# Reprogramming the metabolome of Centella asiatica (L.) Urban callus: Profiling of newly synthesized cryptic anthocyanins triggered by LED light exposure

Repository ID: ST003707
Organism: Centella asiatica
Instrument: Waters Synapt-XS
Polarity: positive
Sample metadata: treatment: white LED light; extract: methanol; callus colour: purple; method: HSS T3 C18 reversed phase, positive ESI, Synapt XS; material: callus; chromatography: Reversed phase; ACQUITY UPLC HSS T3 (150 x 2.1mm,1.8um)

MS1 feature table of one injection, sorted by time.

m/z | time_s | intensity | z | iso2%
457.435 | 868 | 5.4e2 | - | -
170.110 | 868 | 2.4e2 | - | -
225.151 | 868 | 2.2e2 | - | -
207.145 | 868 | 2.3e2 | - | -
158.108 | 869 | 2.4e2 | - | -
242.301 | 869 | 2.9e2 | - | -
431.285 | 869 | 2.9e2 | - | -
187.141 | 869 | 3.6e2 | - | -
338.302 | 870 | 2.3e2 | - | -
359.265 | 870 | 4.3e2 | 1 | -
335.245 | 870 | 6.7e2 | - | -
268.286 | 870 | 5.2e2 | - | -
295.247 | 870 | 3.2e2 | - | -
171.160 | 870 | 2.8e2 | - | -
393.340 | 870 | 2.8e2 | - | -
225.155 | 870 | 2.2e2 | - | -
199.196 | 871 | 2.2e2 | - | -
435.389 | 871 | 3.1e2 | - | -
431.289 | 871 | 2.2e2 | - | -
338.297 | 871 | 2.5e2 | - | -
281.269 | 872 | 2.2e2 | - | -
158.165 | 872 | 2.7e2 | - | -
354.312 | 872 | 6.4e2 | - | -
248.188 | 872 | 4.7e2 | - | -
174.142 | 872 | 4.3e2 | - | -
431.281 | 873 | 2.2e2 | - | -
423.232 | 873 | 6.8e2 | - | -
297.265 | 873 | 3.5e2 | - | -
194.133 | 873 | 2.6e2 | - | -
283.281 | 873 | 2.5e2 | - | -
424.230 | 873 | 2.3e2 | - | -
423.235 | 873 | 7.4e2 | - | -
342.128 | 873 | 3.4e2 | - | -
498.400 | 873 | 2.7e2 | 1 | -
242.302 | 873 | 2.4e2 | - | -
217.121 | 873 | 2.1e2 | - | -
224.146 | 873 | 3.8e2 | - | -
449.303 | 874 | 6.0e2 | - | -
230.157 | 874 | 2.7e2 | - | -
498.410 | 874 | 2.6e2 | - | -
225.151 | 874 | 2.6e2 | - | -
267.292 | 874 | 2.4e2 | - | -
187.141 | 875 | 3.8e2 | - | -
256.249 | 875 | 2.8e2 | - | -
166.111 | 876 | 3.8e2 | - | -
224.149 | 876 | 2.9e2 | - | -
354.309 | 877 | 5.9e2 | - | -
435.392 | 877 | 4.1e2 | - | -
342.124 | 877 | 3.0e2 | - | -
351.234 | 877 | 3.0e2 | - | -
248.185 | 878 | 5.2e2 | - | -
283.286 | 878 | 3.2e2 | - | -
277.236 | 878 | 5.2e2 | - | -
281.267 | 878 | 2.7e2 | - | -
330.288 | 878 | 5.0e2 | - | -
225.154 | 878 | 2.2e2 | - | -
296.248 | 878 | 3.0e2 | - | -
170.110 | 879 | 2.6e2 | - | -
337.260 | 879 | 4.3e2 | - | -
395.432 | 879 | 2.5e2 | - | -
376.282 | 879 | 2.1e2 | - | -
351.239 | 880 | 2.8e2 | - | -
301.091 | 880 | 2.4e2 | - | -
158.165 | 880 | 2.3e2 | - | -
297.265 | 880 | 3.1e2 | - | -
248.190 | 881 | 5.7e2 | - | -
354.312 | 881 | 5.4e2 | - | -
242.305 | 881 | 2.8e2 | - | -
284.350 | 882 | 4.4e2 | - | -
319.248 | 882 | 3.3e2 | - | -
355.319 | 882 | 2.5e2 | - | -
217.121 | 882 | 2.4e2 | - | -
224.147 | 882 | 3.3e2 | - | -
301.093 | 882 | 2.3e2 | - | -
283.286 | 883 | 3.0e2 | - | -
284.354 | 883 | 2.9e2 | - | -
217.125 | 883 | 2.4e2 | - | -
354.315 | 883 | 5.3e2 | - | -
225.152 | 883 | 3.1e2 | - | -
288.275 | 884 | 5.8e2 | - | -
337.256 | 884 | 2.5e2 | - | -
207.142 | 884 | 2.3e2 | - | -
435.391 | 884 | 6.2e2 | - | -
295.251 | 885 | 4.3e2 | 1 | -
199.195 | 885 | 2.8e2 | - | -
158.109 | 885 | 2.8e2 | - | -
248.187 | 885 | 4.7e2 | - | -
170.110 | 885 | 3.2e2 | - | -
217.121 | 885 | 2.1e2 | - | -
242.302 | 886 | 2.9e2 | - | -
360.271 | 886 | 2.6e2 | - | -
337.262 | 886 | 3.1e2 | - | -
335.242 | 887 | 4.1e2 | - | -
297.265 | 887 | 2.8e2 | - | -
449.307 | 887 | 2.2e2 | - | -
281.267 | 887 | 2.1e2 | - | -
217.122 | 888 | 2.3e2 | - | -
359.268 | 888 | 6.2e2 | - | -
248.190 | 888 | 5.0e2 | - | -
227.220 | 888 | 3.1e2 | - | -
